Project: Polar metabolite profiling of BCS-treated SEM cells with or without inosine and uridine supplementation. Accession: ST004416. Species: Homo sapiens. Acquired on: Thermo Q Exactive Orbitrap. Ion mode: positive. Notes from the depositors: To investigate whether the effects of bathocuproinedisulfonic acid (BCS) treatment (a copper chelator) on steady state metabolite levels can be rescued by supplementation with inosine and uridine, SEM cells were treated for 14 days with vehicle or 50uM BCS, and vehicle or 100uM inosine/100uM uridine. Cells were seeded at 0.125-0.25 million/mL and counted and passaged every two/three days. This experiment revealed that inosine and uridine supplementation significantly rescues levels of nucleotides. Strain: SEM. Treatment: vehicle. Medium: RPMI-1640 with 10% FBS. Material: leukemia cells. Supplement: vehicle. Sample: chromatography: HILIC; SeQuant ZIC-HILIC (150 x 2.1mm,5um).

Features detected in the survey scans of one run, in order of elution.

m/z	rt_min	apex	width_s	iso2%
73.902	13.08	9.0e4	6	-
381.133	13.08	6.3e4	11	-
322.093	13.08	6.3e4	6	-
369.053	13.08	6.2e4	17	-
621.818	13.08	5.7e4	19	-
382.014	13.08	5.5e4	18	-
287.058	13.08	5.2e4	7	-
347.072	13.10	3.5e5	16	-
681.100	13.10	8.6e4	10	-
687.109	13.10	8.2e4	10	-
441.134	13.10	7.8e4	13	-
250.051	13.10	7.2e4	35	-
492.182	13.10	6.0e4	11	-
422.036	13.10	5.7e4	16	-
485.990	13.10	5.4e4	12	-
192.138	13.10	4.6e4	97	-
222.039	13.10	4.6e4	10	-
166.050	13.10	4.1e4	22	-
189.196	13.10	4.0e4	52	-
407.054	13.10	3.9e4	11	-
246.181	13.12	4.5e5	23	-
276.071	13.12	4.1e5	13	-
366.040	13.12	4.1e5	16	-
194.045	13.12	2.6e5	13	-
367.134	13.12	2.2e5	14	-
464.007	13.12	2.1e5	17	-
212.055	13.12	1.9e5	13	-
425.139	13.12	1.4e5	13	-
240.050	13.12	8.6e4	11	-
993.304	13.12	7.0e4	58	-
385.072	13.12	6.3e4	12	-
129.018	13.12	6.1e4	18	-
157.074	13.12	5.1e4	219	-
353.118	13.12	5.1e4	12	-
206.067	13.12	4.0e4	43	-
380.129	13.14	3.9e5	13	-
286.055	13.14	3.7e5	12	-
555.146	13.14	3.6e5	13	-
388.022	13.14	1.2e5	16	-
659.747	13.14	6.1e4	12	-
152.034	13.14	4.9e4	82	-
785.075	13.14	4.8e4	7	-
176.034	13.14	4.7e4	8	-
463.071	13.14	4.0e4	13	-
461.206	13.14	3.9e4	8	-
258.060	13.16	1.9e5	14	-
166.071	13.18	2.6e5	5	-
779.517	13.18	1.0e5	13	-
258.110	13.18	6.3e4	30	-
233.077	13.18	6.3e4	11	-
469.129	13.18	5.2e4	10	-
149.064	13.18	4.7e4	6	-
570.998	13.18	4.3e4	45	-
827.754	13.18	4.3e4	14	-
621.067	13.20	6.1e4	12	-
659.669	13.26	4.4e4	11	-
119.085	13.28	2.0e5	60	-
419.081	13.28	9.4e4	71	-
618.448	13.28	6.6e4	20	-
459.074	13.28	4.7e4	66	-
186.149	13.32	4.5e4	57	-
167.034	13.32	4.3e4	22	-
715.059	13.34	5.5e4	25	-
714.725	13.36	1.5e5	22	-
189.179	13.36	7.0e4	137	-
993.906	13.36	5.4e4	45	-
191.077	13.36	4.2e4	21	-
714.892	13.38	1.0e5	13	-
169.095	13.40	5.5e4	18	-
779.336	13.40	4.9e4	16	-
118.079	13.42	5.4e5	124	-
110.071	13.42	2.3e5	120	-
154.124	13.42	2.1e5	23	-
177.109	13.42	1.1e5	23	-
154.130	13.42	6.6e4	22	-
988.707	13.42	6.4e4	11	-
827.754	13.42	4.0e4	10	-
90.095	13.44	1.2e5	24	-
129.102	13.44	1.0e5	34	-
779.609	13.44	9.7e4	13	-
84.081	13.44	8.7e4	21	-
148.116	13.44	7.8e4	22	-
621.818	13.44	6.7e4	63	-
424.363	13.44	4.0e4	83	-
164.091	13.46	8.3e4	125	-
533.388	13.46	4.0e4	43	-
136.100	13.48	1.2e5	22	-
659.825	13.48	6.5e4	23	-
779.791	13.48	5.3e4	22	-
174.998	13.48	4.0e4	43	-
199.091	13.50	8.7e4	22	-
266.172	13.52	6.5e4	107	-
659.593	13.54	9.6e4	8	-
714.809	13.56	1.4e5	35	-
164.085	13.58	2.3e5	120	-
710.649	13.58	5.7e4	12	-
659.901	13.60	4.8e4	22	-
250.177	13.60	3.9e4	34	-
118.089	13.66	6.3e4	5	-
166.071	13.70	3.3e5	5	-
418.961	13.70	1.4e5	8	-
714.558	13.70	1.1e5	6	-
371.021	13.72	2.2e5	19	-
401.032	13.74	6.0e4	22	-
386.996	13.74	4.7e4	12	-
366.066	13.76	4.8e5	18	-
393.003	13.78	7.5e4	20	-
144.138	13.78	5.0e4	178	-
349.040	13.80	1.4e5	23	-
281.029	13.80	6.6e4	14	-
396.076	13.80	4.4e4	14	-
368.263	13.80	3.9e4	18	-
828.422	13.82	1.2e5	28	-
221.003	13.82	4.8e4	117	-
714.641	13.84	1.8e5	7	-
712.077	13.84	9.3e4	11	-
560.108	13.84	5.4e4	25	-
70.065	13.86	2.7e5	8	-
714.475	13.86	1.2e5	16	-
185.118	13.86	1.1e5	10	-
828.590	13.86	1.1e5	13	-
659.902	13.86	6.9e4	5	-
577.413	13.86	5.0e4	25	-
710.220	13.88	4.2e5	40	-
621.568	13.88	2.4e5	28	-
618.072	13.88	2.0e5	12	-
827.921	13.88	1.5e5	36	-
710.506	13.88	1.2e5	25	-
157.170	13.88	1.2e5	131	-
164.128	13.88	7.1e4	167	-
712.362	13.88	5.7e4	11	-
614.482	13.88	4.4e4	49	-
621.442	13.90	2.6e5	29	-
827.754	13.90	7.0e4	44	-
118.091	13.90	4.4e4	45	-
72.044	13.90	4.4e4	137	-
828.088	13.92	2.0e5	22	-
138.105	13.92	1.2e5	10	-
175.096	13.92	6.5e4	13	-
714.891	13.92	5.6e4	19	-
131.101	13.92	4.1e4	24	-
175.125	13.94	2.6e5	14	-
175.104	13.94	1.3e5	12	-
712.505	13.94	8.0e4	11	-
712.220	13.94	7.5e4	8	-
73.063	13.94	7.1e4	26	-
435.219	13.94	4.5e4	71	-
159.157	13.94	4.5e4	63	-
174.113	13.94	4.3e4	60	-
709.933	13.96	4.1e5	165	-
70.065	13.96	3.4e5	20	-
621.317	13.96	2.1e5	39	-
710.363	13.96	2.0e5	46	-
993.705	13.96	8.2e4	66	-
159.096	13.96	5.8e4	31	-
130.097	13.98	5.4e5	31	-
87.079	13.98	5.3e4	25	-
665.464	13.98	3.9e4	57	-
184.130	14.00	3.7e5	28	-
119.085	14.00	2.1e5	41	-
219.083	14.00	2.1e5	23	-
317.049	14.00	7.2e4	22	-
238.114	14.00	6.5e4	24	-
122.084	14.00	5.7e4	25	-
131.129	14.00	4.7e4	25	-
213.123	14.00	3.9e4	7	-
710.076	14.02	4.2e5	40	-
175.055	14.02	2.5e5	8	-
175.179	14.02	1.9e5	24	-
185.136	14.02	1.6e5	18	-
75.075	14.02	1.2e5	14	-
185.061	14.02	8.2e4	24	-
185.139	14.02	7.2e4	25	-
828.756	14.02	5.9e4	40	-
295.068	14.02	5.0e4	25	-
251.046	14.02	4.9e4	40	-
270.148	14.04	1.7e5	245	-
207.109	14.04	1.7e5	23	-
157.108	14.04	1.2e5	26	-
175.106	14.04	1.1e5	22	-
253.096	14.04	1.0e5	30	-
229.091	14.04	8.0e4	23	-
219.109	14.04	6.6e4	24	-
158.092	14.06	7.1e5	30	-
197.101	14.06	5.1e5	25	-
175.112	14.06	5.0e5	26	-
175.111	14.06	4.8e5	20	-
213.075	14.06	4.6e4	12	-
404.308	14.06	4.5e4	18	-
175.058	14.08	2.5e5	24	-
386.206	14.08	7.2e4	22	-
74.023	14.08	6.7e4	26	-
828.922	14.08	4.1e4	11	-
167.104	14.10	1.8e5	31	-
179.090	14.10	7.4e4	12	-
175.143	14.10	7.0e4	35	-
234.149	14.10	3.9e4	103	-
175.127	14.12	4.2e5	20	-
709.790	14.12	3.5e5	164	-
175.182	14.12	3.0e5	12	-
